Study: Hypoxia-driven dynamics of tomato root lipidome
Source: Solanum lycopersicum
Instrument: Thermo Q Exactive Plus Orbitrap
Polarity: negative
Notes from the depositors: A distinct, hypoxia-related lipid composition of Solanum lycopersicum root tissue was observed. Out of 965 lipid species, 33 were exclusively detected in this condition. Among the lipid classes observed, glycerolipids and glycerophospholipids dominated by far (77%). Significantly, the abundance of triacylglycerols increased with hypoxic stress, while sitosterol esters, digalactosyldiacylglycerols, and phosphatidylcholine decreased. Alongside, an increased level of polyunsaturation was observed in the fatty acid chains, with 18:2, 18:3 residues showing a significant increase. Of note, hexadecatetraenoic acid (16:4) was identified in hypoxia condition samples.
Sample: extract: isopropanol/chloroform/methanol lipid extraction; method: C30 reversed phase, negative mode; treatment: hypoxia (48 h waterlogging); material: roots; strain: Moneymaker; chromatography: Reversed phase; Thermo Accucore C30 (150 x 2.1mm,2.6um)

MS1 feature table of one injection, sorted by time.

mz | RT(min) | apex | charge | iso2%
190.9485 | 9.69 | 7.1e4 | - | -
125.8911 | 9.69 | 6.9e4 | - | -
220.8769 | 9.71 | 5.5e5 | - | -
180.9722 | 9.71 | 5.4e5 | - | -
174.9551 | 9.71 | 5.3e5 | - | -
130.9276 | 9.71 | 5.3e5 | - | -
592.3981 | 9.71 | 5.2e5 | 1 | -
216.8790 | 9.71 | 5.1e5 | - | -
340.8594 | 9.71 | 4.7e5 | - | -
631.4949 | 9.71 | 4.1e5 | 1 | -
260.9161 | 9.71 | 3.7e5 | - | -
343.8521 | 9.71 | 3.7e5 | - | -
183.8969 | 9.71 | 3.6e5 | - | -
218.8773 | 9.71 | 3.6e5 | - | -
131.9143 | 9.71 | 3.1e5 | - | -
622.4119 | 9.71 | 2.8e5 | 1 | -
128.0339 | 9.71 | 2.5e5 | - | -
190.8874 | 9.71 | 2.4e5 | - | -
256.9060 | 9.71 | 2.4e5 | - | -
251.8851 | 9.71 | 2.2e5 | - | -
329.9016 | 9.71 | 2.2e5 | - | -
102.9304 | 9.71 | 2.1e5 | - | -
381.3374 | 9.71 | 2.0e5 | - | -
201.8583 | 9.71 | 2.0e5 | - | -
148.9176 | 9.71 | 1.9e5 | - | -
332.8265 | 9.71 | 1.9e5 | - | -
572.4529 | 9.71 | 1.9e5 | - | -
325.1842 | 9.71 | 1.8e5 | - | -
764.5167 | 9.71 | 1.8e5 | - | -
801.4828 | 9.71 | 1.7e5 | - | -
323.8844 | 9.71 | 1.7e5 | - | -
188.8869 | 9.71 | 1.7e5 | - | -
293.1761 | 9.71 | 1.6e5 | - | -
577.4835 | 9.71 | 1.6e5 | - | -
236.0824 | 9.71 | 1.6e5 | - | -
490.7855 | 9.71 | 1.4e5 | - | -
210.9159 | 9.71 | 1.4e5 | - | -
139.0058 | 9.71 | 1.3e5 | - | -
262.9115 | 9.71 | 1.3e5 | - | -
101.9226 | 9.71 | 1.2e5 | - | -
253.8821 | 9.71 | 1.2e5 | - | -
260.8990 | 9.71 | 1.2e5 | - | -
675.3557 | 9.71 | 1.2e5 | - | -
160.9900 | 9.71 | 1.2e5 | - | -
665.4634 | 9.71 | 1.2e5 | - | -
185.8941 | 9.71 | 1.1e5 | - | -
566.4426 | 9.71 | 1.1e5 | - | -
752.4870 | 9.71 | 1.1e5 | - | -
873.2889 | 9.71 | 1.1e5 | - | -
128.9582 | 9.71 | 1.1e5 | - | -
204.8818 | 9.71 | 1.0e5 | - | -
493.3300 | 9.71 | 1.0e5 | - | -
852.5029 | 9.71 | 1.0e5 | - | -
409.8445 | 9.71 | 9.9e4 | - | -
198.8637 | 9.71 | 9.9e4 | - | -
639.4312 | 9.71 | 9.8e4 | - | -
144.8655 | 9.71 | 9.7e4 | - | -
648.4566 | 9.71 | 9.6e4 | - | -
138.9862 | 9.71 | 9.5e4 | - | -
307.9054 | 9.71 | 9.2e4 | - | -
309.1739 | 9.71 | 9.2e4 | - | -
410.8425 | 9.71 | 8.8e4 | - | -
144.9281 | 9.71 | 8.7e4 | - | -
491.7838 | 9.71 | 8.4e4 | - | -
233.0664 | 9.71 | 8.3e4 | - | -
137.0232 | 9.71 | 8.1e4 | - | -
201.9400 | 9.71 | 8.1e4 | - | -
165.0182 | 9.71 | 8.0e4 | - | -
200.8839 | 9.71 | 7.9e4 | - | -
225.0611 | 9.71 | 7.8e4 | - | -
489.7884 | 9.71 | 7.8e4 | - | -
249.9779 | 9.71 | 7.7e4 | - | -
151.9878 | 9.71 | 7.5e4 | - | -
334.8234 | 9.71 | 7.1e4 | - | -
162.0185 | 9.71 | 7.0e4 | - | -
401.3271 | 9.74 | 4.5e5 | 1 | -
621.3838 | 9.74 | 2.8e5 | - | -
689.4242 | 9.74 | 2.5e5 | 1 | -
158.9093 | 9.74 | 2.3e5 | - | -
311.1688 | 9.74 | 2.0e5 | - | -
314.8604 | 9.74 | 1.8e5 | - | -
791.4929 | 9.74 | 1.4e5 | 1 | -
331.8287 | 9.74 | 1.4e5 | - | -
173.8680 | 9.74 | 1.3e5 | - | -
158.8919 | 9.74 | 1.3e5 | - | -
328.9037 | 9.74 | 1.1e5 | - | -
148.9379 | 9.74 | 1.1e5 | - | -
756.5251 | 9.74 | 1.1e5 | - | -
190.9276 | 9.74 | 1.0e5 | - | -
115.9405 | 9.74 | 9.5e4 | - | -
186.8871 | 9.74 | 9.4e4 | - | -
277.8880 | 9.74 | 9.2e4 | - | -
737.4400 | 9.74 | 8.7e4 | - | -
139.9068 | 9.74 | 8.7e4 | - | -
478.8300 | 9.74 | 8.4e4 | - | -
235.0846 | 9.74 | 8.4e4 | - | -
193.9307 | 9.74 | 8.0e4 | - | -
884.4084 | 9.74 | 7.8e4 | - | -
116.8860 | 9.74 | 7.3e4 | - | -
338.8580 | 9.74 | 7.1e4 | - | -
277.1444 | 9.77 | 3.3e5 | 1 | -
794.4971 | 9.77 | 1.9e5 | 1 | -
849.5127 | 9.77 | 1.6e5 | 1 | -
206.8826 | 9.77 | 1.2e5 | - | -
744.5218 | 9.77 | 1.1e5 | - | -
189.8881 | 9.77 | 1.1e5 | - | -
294.9502 | 9.77 | 1.1e5 | - | -
786.4921 | 9.77 | 7.8e4 | - | -
323.1500 | 9.77 | 7.0e4 | - | -
805.4862 | 9.79 | 6.1e5 | - | -
700.4923 | 9.79 | 6.1e5 | 1 | -
146.9205 | 9.79 | 3.4e5 | - | -
574.4512 | 9.79 | 3.3e5 | 1 | -
881.5023 | 9.79 | 3.1e5 | 1 | -
160.9343 | 9.79 | 3.0e5 | - | -
199.8503 | 9.79 | 1.7e5 | - | -
763.4554 | 9.79 | 1.6e5 | - | -
118.9313 | 9.79 | 1.5e5 | - | -
280.8982 | 9.79 | 1.4e5 | - | -
880.5331 | 9.79 | 9.4e4 | - | -
128.9272 | 9.79 | 8.9e4 | - | -
630.4777 | 9.79 | 8.8e4 | - | -
335.8560 | 9.79 | 7.6e4 | - | -
303.8984 | 9.82 | 2.5e5 | 1 | -
810.5290 | 9.82 | 2.0e5 | 1 | -
160.9173 | 9.82 | 1.9e5 | - | -
469.3145 | 9.82 | 1.6e5 | - | -
213.9101 | 9.82 | 1.5e5 | - | -
455.2471 | 9.82 | 1.1e5 | - | -
101.9399 | 9.82 | 9.6e4 | - | -
334.8547 | 9.82 | 9.6e4 | - | -
116.9228 | 9.82 | 7.2e4 | - | -
333.8559 | 9.85 | 7.8e4 | - | -
112.9794 | 9.88 | 1.0e5 | - | -
112.9461 | 9.88 | 9.0e4 | - | -
113.0227 | 9.91 | 1.3e5 | - | -
772.5132 | 9.94 | 1.5e5 | 1 | -
112.9800 | 9.96 | 1.1e5 | - | -
112.9462 | 9.98 | 1.1e5 | - | -
279.0721 | 10.01 | 3.9e5 | 1 | -
131.0337 | 10.01 | 1.9e5 | - | -
729.4709 | 10.01 | 9.4e4 | 1 | -
158.9896 | 10.01 | 8.3e4 | - | -
767.4868 | 10.03 | 3.0e5 | 1 | 18
117.9177 | 10.05 | 2.2e5 | - | -
764.4872 | 10.07 | 2.9e5 | 1 | 15
824.5449 | 10.09 | 1.3e5 | 1 | -
112.9803 | 10.12 | 1.3e5 | - | -
920.5952 | 10.13 | 2.5e5 | 1 | 19
113.0233 | 10.13 | 1.6e5 | - | -
682.4453 | 10.13 | 1.3e5 | 1 | -
778.5026 | 10.13 | 7.0e4 | 1 | -
117.9349 | 10.15 | 5.6e5 | - | -
113.9875 | 10.15 | 4.7e5 | - | -
798.5290 | 10.15 | 4.4e5 | 1 | 15
113.9248 | 10.15 | 3.9e5 | - | -
121.0281 | 10.15 | 3.3e5 | 1 | -
117.9177 | 10.15 | 2.5e5 | - | -
158.9896 | 10.15 | 9.5e4 | - | -
112.9449 | 10.16 | 1.5e5 | - | -
226.9780 | 10.18 | 5.9e5 | - | -
112.9883 | 10.19 | 1.4e5 | - | -
722.4768 | 10.19 | 1.2e5 | 1 | -
411.2206 | 10.22 | 1.3e5 | 1 | -
567.3901 | 10.22 | 1.1e5 | 1 | -
456.2184 | 10.23 | 1.9e5 | 1 | -
523.3637 | 10.23 | 1.0e5 | 1 | -
729.4707 | 10.23 | 9.9e4 | 1 | -
752.5235 | 10.23 | 9.0e4 | 1 | -
158.9896 | 10.25 | 9.3e4 | - | -
113.9875 | 10.26 | 4.9e5 | - | -
652.4560 | 10.26 | 2.7e5 | 1 | 11
815.4983 | 10.26 | 2.6e5 | 1 | 14
100.9245 | 10.26 | 2.0e5 | - | -
130.9277 | 10.26 | 1.5e5 | - | -
158.9812 | 10.26 | 7.5e4 | - | -
158.9682 | 10.26 | 6.9e4 | - | -
841.5131 | 10.27 | 1.7e5 | 1 | 23
112.9460 | 10.28 | 1.2e5 | - | -
717.4712 | 10.30 | 1.2e5 | 1 | -
564.4033 | 10.30 | 9.1e4 | 1 | -
776.5530 | 10.30 | 1.9e5 | 1 | 13
744.5267 | 10.30 | 1.8e5 | 1 | 14
113.0230 | 10.30 | 1.6e5 | - | -
684.4609 | 10.30 | 1.5e5 | 1 | 12
112.9805 | 10.30 | 1.1e5 | - | -
819.5015 | 10.34 | 8.8e4 | 1 | 13
594.4351 | 10.34 | 8.8e4 | 1 | -
526.4474 | 10.34 | 9.0e4 | 1 | -
877.2156 | 10.37 | 1.0e5 | - | -
113.0232 | 10.37 | 9.8e4 | - | -
146.9223 | 10.39 | 1.1e5 | - | -
113.0225 | 10.41 | 9.0e4 | - | -
279.0720 | 10.42 | 3.8e5 | 1 | -
145.0494 | 10.42 | 2.2e5 | - | -
251.0406 | 10.42 | 7.0e4 | - | -
112.9450 | 10.43 | 7.9e4 | - | -
113.9874 | 10.45 | 2.4e5 | - | -
887.5136 | 10.46 | 2.6e5 | 1 | 17
146.9223 | 10.46 | 1.1e5 | - | -
116.9194 | 10.47 | 2.7e5 | - | -
815.4980 | 10.48 | 2.0e5 | - | -
117.9349 | 10.48 | 1.6e5 | - | -
841.5131 | 10.50 | 1.6e5 | 1 | 22
786.5290 | 10.52 | 4.6e5 | 1 | 14
113.0231 | 10.55 | 9.1e4 | - | -
231.9312 | 10.62 | 1.6e5 | - | -
933.5037 | 10.62 | 1.6e5 | 1 | 25
877.2154 | 10.63 | 1.7e5 | 1 | 71
983.5943 | 10.65 | 5.5e5 | 1 | -
112.9799 | 10.65 | 8.3e4 | - | -
798.5288 | 10.68 | 1.2e5 | 1 | -
116.9194 | 10.71 | 5.3e5 | - | -
117.9349 | 10.71 | 3.3e5 | - | -
117.9272 | 10.71 | 2.9e5 | - | -
226.9779 | 10.71 | 1.4e5 | - | -
739.4558 | 10.71 | 9.9e4 | 1 | 13
212.9102 | 10.74 | 3.3e5 | - | -
808.5134 | 10.75 | 3.1e5 | 1 | 17
756.4821 | 10.75 | 1.5e5 | - | -
757.4845 | 10.79 | 7.5e4 | - | -
782.4980 | 10.79 | 6.7e4 | 1 | -
112.9458 | 10.80 | 9.5e4 | - | -
740.5260 | 10.84 | 1.5e5 | 1 | 14
113.9875 | 10.85 | 2.7e5 | - | -
819.5022 | 10.85 | 1.9e5 | 1 | 14
714.5083 | 10.85 | 1.3e5 | 1 | -
602.4802 | 10.85 | 1.1e5 | 1 | 9
812.5450 | 10.90 | 1.7e5 | 1 | 14
791.5312 | 10.90 | 1.4e5 | 1 | 13
113.0229 | 10.90 | 1.1e5 | - | -
710.4766 | 10.90 | 9.9e4 | 1 | -
113.9875 | 10.92 | 2.4e5 | - | -
113.0236 | 10.94 | 7.8e4 | - | -
698.4767 | 10.96 | 2.8e5 | 1 | 12
100.9244 | 10.99 | 9.9e4 | - | -
112.9805 | 11.00 | 6.7e4 | - | -
133.9223 | 11.01 | 1.9e5 | - | -
156.9799 | 11.03 | 4.2e5 | - | -
774.5291 | 11.06 | 2.2e5 | - | -
133.9223 | 11.06 | 2.2e5 | - | -
769.5025 | 11.07 | 2.3e5 | 1 | 15
142.9277 | 11.10 | 2.2e5 | - | -
129.0543 | 11.10 | 8.6e4 | - | -
829.5109 | 11.10 | 6.6e4 | 1 | -
766.5026 | 11.11 | 4.1e5 | 1 | 10
740.4876 | 11.14 | 1.2e5 | 1 | 16
487.3791 | 11.14 | 4.2e5 | 1 | 6
838.5602 | 11.16 | 2.8e5 | 1 | 16
117.9177 | 11.16 | 2.0e5 | - | -
449.3635 | 11.17 | 7.1e4 | 1 | -
134.9205 | 11.18 | 7.6e4 | - | -
156.9799 | 11.19 | 6.2e5 | - | -
780.5174 | 11.19 | 1.1e5 | - | -
112.9446 | 11.19 | 7.1e4 | - | -
827.5331 | 11.19 | 4.9e5 | 1 | -
113.9248 | 11.19 | 3.4e5 | - | -
870.5249 | 11.22 | 1.1e5 | 1 | -
750.5121 | 11.22 | 8.0e4 | - | -
103.0386 | 11.23 | 1.1e5 | - | -
775.5325 | 11.24 | 5.0e5 | 1 | 13
158.9674 | 11.24 | 7.7e4 | - | -
748.5136 | 11.25 | 2.6e5 | 1 | -
858.4674 | 11.25 | 1.1e5 | 1 | 51
714.5404 | 11.26 | 1.1e5 | - | -
158.9681 | 11.26 | 7.3e4 | - | -
158.9684 | 11.29 | 8.1e4 | - | -
158.9094 | 11.29 | 6.7e4 | - | -
113.9248 | 11.30 | 3.6e5 | - | -
130.9276 | 11.30 | 1.3e5 | - | -
117.9349 | 11.31 | 5.1e5 | - | -
133.9223 | 11.31 | 2.9e5 | - | -
113.0239 | 11.31 | 8.6e4 | - | -
228.9937 | 11.32 | 6.8e4 | - | -
131.9143 | 11.33 | 1.4e5 | - | -
112.9798 | 11.33 | 9.4e4 | - | -
686.4766 | 11.35 | 3.4e5 | 1 | 10
724.4924 | 11.35 | 2.1e5 | 1 | 13
189.9202 | 11.36 | 4.3e5 | - | -
817.5139 | 11.36 | 2.8e5 | 1 | 17
134.8933 | 11.36 | 2.3e5 | - | -
160.9172 | 11.36 | 1.3e5 | - | -
731.4866 | 11.36 | 1.3e5 | - | -
682.4874 | 11.36 | 1.3e5 | 1 | -
136.8904 | 11.36 | 7.4e4 | - | -
117.9272 | 11.37 | 4.2e5 | 1 | 8
142.9277 | 11.37 | 3.0e5 | - | -
145.9300 | 11.37 | 1.8e5 | - | -
112.9450 | 11.37 | 1.5e5 | - | -
728.4778 | 11.37 | 1.4e5 | 1 | -
112.9800 | 11.37 | 1.3e5 | - | -
146.9205 | 11.40 | 1.0e5 | - | -
158.9896 | 11.40 | 8.5e4 | - | -
147.9200 | 11.40 | 7.9e4 | - | -
705.4714 | 11.40 | 6.9e4 | - | -
226.9780 | 11.41 | 4.9e5 | 1 | -
258.9006 | 11.41 | 4.4e5 | - | -
114.9326 | 11.41 | 2.0e5 | - | -
259.9005 | 11.41 | 9.3e4 | - | -
118.9228 | 11.42 | 2.2e5 | - | -
101.9322 | 11.42 | 2.0e5 | - | -
200.8581 | 11.42 | 1.5e5 | - | -
213.9101 | 11.42 | 1.0e5 | 1 | -
303.8983 | 11.42 | 8.9e4 | 1 | -
770.4977 | 11.43 | 1.0e5 | 1 | 8
173.9252 | 11.43 | 7.9e4 | - | -
146.9264 | 11.43 | 7.1e4 | - | -
750.5072 | 11.44 | 1.5e5 | 1 | 13
112.9460 | 11.44 | 1.3e5 | - | -
796.5126 | 11.45 | 1.5e5 | 1 | 22
112.9802 | 11.45 | 1.3e5 | - | -
146.9223 | 11.47 | 1.1e5 | - | -
113.0236 | 11.47 | 1.1e5 | - | -
116.9195 | 11.49 | 2.8e5 | - | -
113.0227 | 11.50 | 8.8e4 | - | -
614.5001 | 11.52 | 8.0e4 | - | -
116.9194 | 11.55 | 2.0e5 | - | -
757.5024 | 11.70 | 5.8e5 | - | -
146.9223 | 11.71 | 7.4e4 | - | -
100.9322 | 11.73 | 3.9e5 | - | -
803.5545 | 11.74 | 1.0e5 | - | -
116.9194 | 11.75 | 2.7e5 | - | -
100.9321 | 11.77 | 6.0e5 | - | -
146.9223 | 11.77 | 9.5e4 | - | -
935.5193 | 11.78 | 7.1e4 | 1 | 20
742.5475 | 11.79 | 6.2e5 | 1 | 11
985.6101 | 11.79 | 5.3e5 | 1 | 22
113.9874 | 11.81 | 1.8e5 | - | -
856.5250 | 11.81 | 8.3e4 | 1 | 23
959.5946 | 11.82 | 4.5e5 | 1 | 18
719.4871 | 11.82 | 1.7e5 | 1 | 16
578.4189 | 11.83 | 1.2e5 | 1 | 9
146.9223 | 11.84 | 9.6e4 | - | -
113.9874 | 11.85 | 2.2e5 | - | -
145.0494 | 11.85 | 1.6e5 | - | -
112.9462 | 11.86 | 6.7e4 | - | -
810.5292 | 11.87 | 5.7e5 | 1 | 14
741.4713 | 11.87 | 1.3e5 | 1 | -
715.4558 | 11.88 | 7.3e4 | - | -
669.4501 | 11.90 | 4.3e5 | 1 | 10
112.9882 | 11.90 | 7.1e4 | - | -
116.9194 | 11.91 | 3.2e5 | - | -
784.5132 | 11.91 | 1.6e5 | 1 | 15
886.5351 | 11.93 | 3.4e5 | 1 | 20
840.5451 | 11.93 | 2.0e5 | 1 | -
726.5500 | 11.93 | 1.2e5 | 1 | 16
814.5603 | 11.93 | 7.7e4 | - | -
116.9194 | 11.94 | 3.9e5 | 1 | -
859.5337 | 11.94 | 3.1e5 | 1 | 16
121.0281 | 11.94 | 2.1e5 | - | -
767.5312 | 11.94 | 2.0e5 | 1 | 16
758.4975 | 11.95 | 4.0e5 | 1 | 11
789.5482 | 11.97 | 3.2e5 | 1 | 7
146.9222 | 11.97 | 1.1e5 | - | -
112.9449 | 11.97 | 7.0e4 | - | -
497.3458 | 11.98 | 8.9e4 | 1 | -
134.8933 | 12.00 | 1.2e5 | - | -
116.9194 | 12.01 | 3.5e5 | - | -
429.3583 | 12.01 | 1.7e5 | 1 | 6
133.9222 | 12.01 | 1.2e5 | - | -
146.9222 | 12.04 | 9.3e4 | - | -
951.2341 | 12.05 | 1.5e5 | 1 | 83
146.9223 | 12.08 | 9.3e4 | - | -
116.9195 | 12.10 | 2.2e5 | - | -
604.4945 | 12.11 | 2.2e5 | 1 | -
134.8933 | 12.11 | 2.9e5 | - | -
136.8903 | 12.12 | 8.9e4 | - | -
829.5659 | 12.19 | 1.8e5 | 1 | 6
146.9224 | 12.19 | 9.6e4 | - | -
760.5573 | 12.20 | 8.6e4 | - | -
100.9321 | 12.25 | 6.0e5 | - | -
831.5298 | 12.25 | 9.2e4 | - | -
145.0494 | 12.26 | 1.8e5 | - | -
845.4276 | 12.26 | 1.6e5 | 1 | -
767.5306 | 12.26 | 8.0e4 | 1 | -
782.6378 | 12.27 | 4.8e5 | 1 | 12
598.5054 | 12.27 | 4.2e5 | 1 | 8
116.9194 | 12.27 | 3.2e5 | - | -
742.5025 | 12.28 | 3.6e5 | 1 | -
116.9195 | 12.30 | 3.5e5 | - | -
666.4928 | 12.30 | 1.0e5 | 1 | -
595.4214 | 12.33 | 5.3e5 | 1 | 9
112.9798 | 12.34 | 8.4e4 | - | -
112.9448 | 12.34 | 7.9e4 | - | -
753.5416 | 12.35 | 4.0e5 | 1 | 12
116.9194 | 12.35 | 3.4e5 | - | -
113.0228 | 12.35 | 1.2e5 | - | -
146.9221 | 12.35 | 1.1e5 | - | -
113.9875 | 12.36 | 2.8e5 | - | -
117.9176 | 12.36 | 9.0e4 | - | -
519.3300 | 12.36 | 7.7e4 | 1 | -
596.4895 | 12.37 | 2.8e5 | 1 | -
664.4770 | 12.37 | 2.0e5 | 1 | -
710.4663 | 12.37 | 1.6e5 | 1 | -
112.9458 | 12.37 | 8.5e4 | - | -
103.0386 | 12.38 | 9.3e4 | - | -
756.5184 | 12.40 | 9.2e4 | - | -
113.0237 | 12.41 | 7.2e4 | - | -
771.5181 | 12.42 | 1.1e5 | - | -
117.9349 | 12.42 | 2.2e5 | - | -
